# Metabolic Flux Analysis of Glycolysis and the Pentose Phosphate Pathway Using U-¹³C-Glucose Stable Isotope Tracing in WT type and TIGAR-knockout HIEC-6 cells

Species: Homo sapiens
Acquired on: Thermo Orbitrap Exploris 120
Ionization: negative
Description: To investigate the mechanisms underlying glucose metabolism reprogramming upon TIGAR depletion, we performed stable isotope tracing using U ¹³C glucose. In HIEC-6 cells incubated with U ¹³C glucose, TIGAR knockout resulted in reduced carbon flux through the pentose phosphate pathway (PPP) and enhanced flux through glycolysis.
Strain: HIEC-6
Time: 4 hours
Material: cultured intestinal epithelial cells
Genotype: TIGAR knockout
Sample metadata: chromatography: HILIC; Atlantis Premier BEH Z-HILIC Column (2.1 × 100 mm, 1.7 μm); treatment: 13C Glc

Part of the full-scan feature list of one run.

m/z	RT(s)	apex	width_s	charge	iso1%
160.9356	1	1.2e6	1	-	-
135.8949	2	4.0e5	2	-	-
118.9269	2	2.6e5	3	-	-
141.0169	3	9.3e5	3	-	-
114.9493	4	2.3e5	2	-	-
165.8373	5	7.2e5	4	-	-
144.8664	5	3.0e5	4	-	-
141.0169	6	1.0e6	4	-	-
146.9660	6	5.1e5	2	-	-
114.9493	6	2.5e5	6	-	-
160.9355	6	1.3e6	3	-	-
99.9258	7	2.1e5	4	-	-
119.9472	7	3.8e5	1	-	-
92.9280	7	2.9e5	4	-	-
159.9392	7	4.6e5	1	-	-
191.9838	8	2.4e5	6	-	-
168.9893	8	5.4e5	5	-	-
165.8373	8	8.6e5	4	-	-
118.9269	9	2.5e5	5	-	-
119.9470	9	4.2e5	7	-	-
141.0169	9	9.5e5	2	-	-
159.9392	9	4.8e5	2	-	-
92.9280	9	2.8e5	1	-	-
142.9249	10	3.2e5	4	-	-
116.9725	10	2.1e5	7	-	-
165.8373	10	6.8e5	2	-	-
159.9392	11	4.7e5	2	-	-
92.9280	11	2.8e5	3	-	-
146.9660	11	5.3e5	2	-	-
167.8344	11	2.3e5	2	-	-
165.8373	12	6.9e5	1	-	-
114.9493	12	2.4e5	1	-	-
118.9269	12	2.6e5	4	-	-
73.0295	13	2.4e5	2	-	-
168.9894	13	5.1e5	6	-	-
142.9249	14	3.4e5	2	-	-
92.9280	14	3.0e5	2	-	-
163.8404	14	6.1e5	1	-	-
211.9192	14	1.6e5	12	-	-
73.0295	14	2.6e5	3	-	-
161.9136	14	1.9e5	5	-	-
146.9660	16	5.6e5	6	-	-
141.0169	17	9.8e5	5	-	-
159.9392	17	4.6e5	2	-	-
142.9249	17	3.1e5	3	-	-
165.8374	17	6.3e5	2	-	-
114.9493	18	2.4e5	3	-	-
154.9474	18	2.3e5	12	-	-
94.9251	18	1.7e5	3	-	-
160.9355	19	1.5e6	9	-	-
165.8373	20	9.7e5	2	-	-
161.9136	20	2.2e5	3	-	-
141.0169	20	1.1e6	9	-	-
159.9392	20	7.2e5	4	-	-
142.9249	20	5.0e5	3	-	-
409.3112	20	4.6e5	2	1	30
118.9269	20	4.1e5	4	-	-
211.9193	20	1.7e5	7	-	-
135.8948	20	9.5e5	3	1	5
443.2475	20	7.3e5	1	-	-
407.2955	20	5.6e5	1	1	30
114.9493	20	4.7e5	4	-	-
190.8593	20	4.7e5	4	-	-
555.2857	20	4.6e5	1	1	45
661.4391	20	3.9e5	2	1	51
407.2474	20	3.0e5	2	-	-
293.1755	20	2.8e5	2	1	27
655.4215	20	2.7e5	2	1	36
604.1502	20	2.5e5	1	-	-
192.8563	20	2.3e5	3	-	-
211.9292	20	2.2e5	9	-	-
165.0408	20	2.2e5	2	-	-
543.2967	20	1.8e5	2	-	-
343.1703	21	1.4e6	2	1	21
165.8373	21	1.4e6	1	-	-
433.1405	21	1.2e6	2	1	30
573.2077	21	8.1e5	2	1	35
167.8344	21	4.7e5	2	-	-
144.8664	21	4.4e5	15	-	-
242.1762	21	4.3e5	2	-	-
602.1533	21	3.6e5	1	-	-
529.1201	21	2.5e5	1	-	-
614.1532	21	2.3e5	1	-	-
947.5056	21	1.9e5	1	-	-
616.1500	21	1.9e5	1	-	-
570.2598	21	1.9e5	2	-	-
283.1104	21	1.7e5	1	-	-
557.1514	21	1.6e5	1	-	-
163.8403	21	1.7e6	2	-	-
860.5348	21	1.1e6	2	1	54
114.9341	21	9.5e5	2	-	-
160.9360	21	9.0e5	1	-	-
848.5346	21	7.5e5	2	1	55
585.2078	21	7.3e5	2	1	29
482.2262	21	7.0e5	1	-	-
842.5058	21	6.5e5	3	-	-
427.2004	21	6.2e5	2	1	21
567.2856	21	4.9e5	1	1	25
434.2660	21	4.0e5	2	1	25
132.9002	21	4.0e5	2	-	-
191.9838	21	3.9e5	14	-	-
91.0221	21	3.4e5	2	-	-
367.2311	21	3.2e5	2	-	-
381.2471	21	3.1e5	2	-	-
421.2265	21	3.0e5	2	-	-
412.2187	21	2.8e5	2	-	-
453.1967	21	2.6e5	1	-	-
395.2623	21	2.5e5	2	-	-
507.2880	21	2.5e5	2	-	-
862.4445	21	2.2e5	1	-	-
874.4447	21	2.2e5	1	1	79
96.1676	21	2.1e5	2	-	-
149.0096	21	1.8e5	3	-	-
205.1598	21	1.1e6	2	1	18
454.1950	21	1.1e6	2	-	-
277.1660	21	1.1e6	2	-	-
839.4868	21	9.9e5	3	1	49
820.5218	21	9.7e5	2	-	-
301.1661	21	9.5e5	2	-	-
365.3424	21	7.0e5	2	-	-
843.5179	21	5.8e5	3	-	-
404.1503	21	5.6e5	3	-	-
413.1968	21	5.3e5	3	1	33
817.5027	21	5.0e5	3	-	-
393.2777	21	4.0e5	2	1	35
99.9258	21	4.0e5	6	-	-
433.2148	21	3.5e5	2	-	-
791.4869	21	3.2e5	2	1	58
219.1754	21	3.2e5	2	-	-
465.3045	21	2.6e5	1	-	-
534.2629	21	2.5e5	2	-	-
137.8918	21	2.4e5	6	-	-
367.3579	21	2.3e5	2	-	-
399.2177	21	1.8e5	1	-	-
359.1653	21	1.7e5	2	-	-
225.0076	21	1.7e5	2	-	-
539.1187	21	1.6e5	1	-	-
250.1449	21	1.3e6	2	1	16
233.1547	21	9.5e5	2	1	26
513.1222	21	3.0e5	1	-	-
363.3268	21	2.0e5	2	-	-
368.2346	21	1.6e5	1	-	-
337.3113	22	8.9e5	2	-	-
410.2215	22	6.9e5	3	-	-
297.2799	22	5.9e5	4	-	-
460.2241	22	4.5e5	2	-	-
383.1895	22	4.4e5	3	-	-
465.2890	22	3.5e5	1	-	-
353.2156	22	3.5e5	2	-	-
381.2317	22	3.3e5	2	-	-
309.2800	22	1.7e6	3	1	20
841.5026	22	1.4e6	2	-	-
239.0596	22	1.2e6	4	-	-
613.5412	22	1.1e6	2	1	37
211.1340	22	1.1e6	2	-	-
585.5097	22	8.7e5	3	1	47
295.2642	22	6.6e5	3	-	-
658.5165	22	6.3e5	2	1	56
697.4683	22	5.3e5	1	1	59
793.5020	22	4.5e5	4	-	-
641.5724	22	4.0e5	2	-	-
381.2412	22	3.9e5	2	-	-
844.5210	22	3.7e5	2	-	-
449.1737	22	3.2e5	2	-	-
475.2618	22	2.8e5	2	-	-
335.2957	22	2.6e5	2	-	-
167.1441	22	2.5e5	2	-	-
157.1234	22	2.2e5	3	-	-
210.1581	22	2.1e5	3	-	-
405.1535	22	1.9e5	1	-	-
194.0822	22	1.8e5	2	-	-
317.1394	22	1.7e5	2	-	-
297.3022	22	1.3e6	3	1	30
363.2516	22	1.3e6	3	1	22
224.0279	22	9.4e5	3	-	-
307.2642	22	8.9e5	2	-	-
299.3090	22	8.9e5	3	-	-
890.5914	22	7.7e5	3	1	48
221.1547	22	6.3e5	4	-	-
331.2642	22	6.0e5	2	-	-
630.4849	22	5.9e5	3	1	50
353.2002	22	5.3e5	3	-	-
293.2890	22	5.3e5	2	-	-
818.5055	22	3.7e5	2	-	-
459.2262	22	3.5e5	3	-	-
70.8164	22	3.3e5	3	-	-
355.2642	22	3.0e5	3	-	-
815.4868	22	2.8e5	2	-	-
299.3178	22	2.5e5	2	-	-
589.5179	22	1.7e5	1	-	-
289.0870	23	8.9e5	2	-	-
561.4865	23	6.2e5	3	-	-
869.6074	23	5.1e5	5	1	44
291.2329	23	2.7e5	3	-	-
156.9446	23	2.7e5	3	-	-
795.5173	23	2.2e5	3	-	-
323.2956	23	2.1e5	2	-	-
240.0593	23	2.0e5	7	-	-
700.4367	23	1.8e5	1	-	-
155.0269	23	1.7e6	1	-	-
309.1744	23	9.9e5	3	-	-
841.5794	23	9.9e5	4	-	-
341.2697	23	8.8e5	2	1	30
295.2956	23	8.1e5	3	-	-
892.6072	23	7.9e5	3	1	47
157.0240	23	7.1e5	1	-	-
830.5916	23	6.0e5	4	-	-
431.1948	23	5.8e5	3	-	-
353.2098	23	5.3e5	3	-	-
395.2440	23	4.3e5	3	-	-
333.2800	23	3.2e5	2	-	-
606.7681	23	3.1e5	2	-	-
284.2464	23	3.1e5	3	-	-
338.3147	23	2.6e5	2	-	-
158.9410	23	2.1e5	2	-	-
441.2526	23	2.1e5	3	-	-
351.2516	23	1.9e5	2	-	-
70.3125	23	1.6e5	2	-	-
201.0710	23	1.2e6	4	-	-
269.2799	23	1.0e6	3	1	28
450.3589	23	9.7e5	2	1	33
271.2867	23	9.4e5	3	-	-
267.2732	23	7.2e5	3	-	-
850.5965	23	4.8e5	3	1	51
847.6169	23	4.8e5	3	-	-
534.4584	23	3.4e5	2	-	-
296.2988	23	3.4e5	3	-	-
559.4706	23	3.1e5	3	-	-
646.5774	23	2.7e5	2	-	-
268.2765	23	2.7e5	2	-	-
799.5604	23	2.3e5	4	-	-
347.2033	23	1.9e5	2	-	-
249.1496	23	1.7e6	2	1	18
267.2642	23	1.2e6	3	-	-
184.9842	23	1.0e6	1	-	-
814.5608	23	9.3e5	4	1	54
158.0611	23	7.0e5	1	-	-
804.5762	23	6.5e5	4	1	47
774.5443	23	6.1e5	2	1	46
794.5328	23	5.4e5	4	1	77
422.3276	23	5.0e5	3	-	-
802.5602	23	4.5e5	3	1	37
786.5292	23	4.4e5	2	-	-
824.5808	23	4.4e5	3	1	51
852.6114	23	4.4e5	3	1	43
862.5603	23	3.1e5	2	-	-
200.0119	23	2.6e5	1	-	-
827.5948	23	2.1e5	4	-	-
864.5758	24	1.6e6	4	1	58
788.5445	24	1.5e6	4	1	39
842.5923	24	1.3e6	4	1	44
277.2173	24	1.0e6	3	1	19
868.6070	24	9.8e5	4	-	-
269.2710	24	8.5e5	3	-	-
251.2016	24	7.9e5	3	1	26
203.0822	24	7.8e5	3	-	-
669.4371	24	5.6e5	3	1	47
277.1445	24	5.4e5	2	-	-
812.5445	24	5.2e5	3	1	39
298.1296	24	3.7e5	15	-	-
335.2207	24	3.3e5	2	-	-
355.1582	24	2.6e5	5	-	-
836.5442	24	2.4e5	4	-	-
736.5131	24	2.4e5	3	-	-
269.6740	24	1.8e5	2	-	-
840.5763	24	1.5e6	4	-	-
356.2627	24	1.2e6	3	1	19
838.5603	24	1.2e6	4	1	57
722.5129	24	1.1e6	3	1	37
533.4550	24	7.2e5	2	-	-
762.5284	24	7.2e5	4	1	36
762.5076	24	6.6e5	4	1	58
225.0252	24	6.1e5	6	-	-
796.5487	24	5.6e5	3	1	52
821.6009	24	5.3e5	4	-	-
152.0353	24	4.1e5	1	-	-
720.5183	24	3.6e5	4	-	-
319.2279	24	3.5e5	3	-	-
321.2200	24	3.4e5	2	-	-
748.5496	24	3.2e5	4	1	75
263.2509	24	3.1e5	2	-	-
312.2543	24	3.1e5	3	-	-
193.0870	24	2.7e5	3	-	-
373.0452	24	2.4e5	4	-	-
736.4928	24	1.8e5	2	-	-
90.9552	24	1.7e5	3	-	-
354.2471	24	1.4e6	4	1	31
748.5286	24	1.3e6	4	1	48
722.5340	24	6.9e5	4	1	47
720.4972	24	6.6e5	4	1	52
432.1924	24	6.2e5	3	-	-
165.0409	24	6.0e5	1	-	-
73.0295	24	4.2e5	27	-	-
299.0266	24	4.1e5	2	-	-
697.3917	24	3.8e5	2	-	-
85.0043	24	2.9e5	9	-	-
268.2678	24	2.7e5	2	-	-
738.5078	24	2.4e5	3	-	-
822.5657	24	2.3e5	2	-	-
237.2352	24	2.0e5	2	-	-
113.0608	24	1.8e5	2	-	-
716.5232	24	1.7e5	3	-	-
249.1861	24	1.1e6	2	-	-
788.5232	24	9.2e5	5	1	49
225.1860	24	8.0e5	3	-	-
768.5183	24	6.9e5	4	1	47
149.0608	24	5.8e5	4	-	-
793.5709	24	5.8e5	5	1	59
357.1495	24	5.7e5	3	1	32
283.1106	24	5.5e5	2	-	-
239.2017	24	5.3e5	3	-	-
664.4348	24	5.1e5	4	1	56
239.2419	24	4.1e5	2	-	-
776.5442	24	3.8e5	3	-	-
329.2349	24	3.7e5	3	-	-
149.0096	24	3.5e5	2	-	-
323.1687	24	3.1e5	3	-	-
831.5944	24	3.1e5	3	-	-
112.9856	24	2.8e5	1	-	-
461.2940	24	2.4e5	5	-	-
434.2370	24	2.3e5	1	-	-
120.0316	24	2.2e5	28	-	-
100.9336	24	2.2e5	5	-	-
694.4824	24	1.7e5	3	-	-
213.1860	25	1.7e6	2	1	17
690.4504	25	1.4e6	4	1	42
195.1390	25	1.1e6	1	-	-
764.5234	25	1.0e6	3	1	37
295.2280	25	8.4e5	3	-	-
764.5445	25	7.0e5	4	1	52
309.2048	25	6.8e5	2	-	-
556.2679	25	3.8e5	3	-	-
714.5078	25	3.4e5	4	-	-
692.4666	25	3.4e5	2	-	-
247.1705	25	3.0e5	2	-	-
445.1869	25	2.6e5	4	-	-
223.0375	25	2.4e5	1	-	-
580.2680	25	2.2e5	2	-	-
481.1637	25	2.2e5	3	-	-
309.1531	25	2.0e5	2	-	-
760.4924	25	1.6e5	2	-	-
299.2592	25	1.3e6	4	1	20
742.5394	25	3.9e5	3	1	68
792.5737	25	2.2e5	4	-	-
283.2279	25	2.2e5	3	-	-
345.2437	25	1.9e5	3	-	-
822.6046	25	1.7e5	4	-	-
328.2314	25	1.7e6	3	-	-
158.9395	25	1.4e6	2	-	-
135.0452	25	9.6e5	2	-	-
293.2123	25	2.5e5	3	-	-
323.2205	25	2.5e5	3	-	-
150.0019	25	1.7e5	1	-	-
326.2701	25	1.6e5	2	-	-
269.2122	26	1.5e6	4	1	21
239.1289	26	8.6e5	2	-	-
144.0455	26	6.3e5	1	-	-
314.2160	26	6.1e5	3	-	-
298.2469	26	5.3e5	3	-	-
151.0401	26	4.8e5	1	-	-
248.9733	26	4.2e5	3	-	-
296.2313	26	2.5e5	2	-	-
197.0204	26	2.5e5	1	-	-
196.1424	26	2.2e5	1	-	-
344.2431	26	1.8e5	3	-	-
281.1734	26	1.7e5	2	-	-
207.1390	26	3.8e5	4	-	-
317.2122	26	2.6e5	3	-	-
138.0197	26	1.3e6	1	-	-
185.1546	26	9.9e5	1	-	-
168.9894	26	7.3e5	8	-	-
285.2435	26	1.8e5	4	-	-
235.1704	26	1.6e5	3	-	-
759.5657	27	7.5e5	5	-	-
225.0720	27	5.0e5	1	-	-
197.1547	27	3.4e5	8	-	-
263.1653	27	1.8e5	3	-	-
186.1580	27	1.7e5	2	-	-
251.0959	27	1.7e5	1	-	-
271.2279	27	1.5e6	4	1	16
733.5503	27	5.6e5	5	-	-
369.0564	27	4.5e5	2	-	-
311.2229	27	2.6e5	5	-	-
761.5817	27	1.1e6	5	1	44
141.0169	27	8.9e5	7	-	-
277.1446	27	6.9e5	2	1	24
630.3414	27	4.4e5	5	1	35
241.1809	27	1.7e5	3	-	-
117.9287	28	9.7e5	2	-	-
760.5691	28	3.6e5	5	-	-
608.3570	28	2.5e5	4	1	36
84.9907	28	2.3e5	2	-	-
227.1653	28	1.6e5	4	-	-
230.9969	28	8.9e5	1	-	-
273.1272	28	7.7e5	5	2	29
194.9058	28	6.6e5	3	-	-
747.5659	28	1.6e5	3	1	36
160.9358	28	1.4e6	2	-	-
353.0489	28	1.3e6	2	1	22
183.0047	28	1.2e6	1	-	-
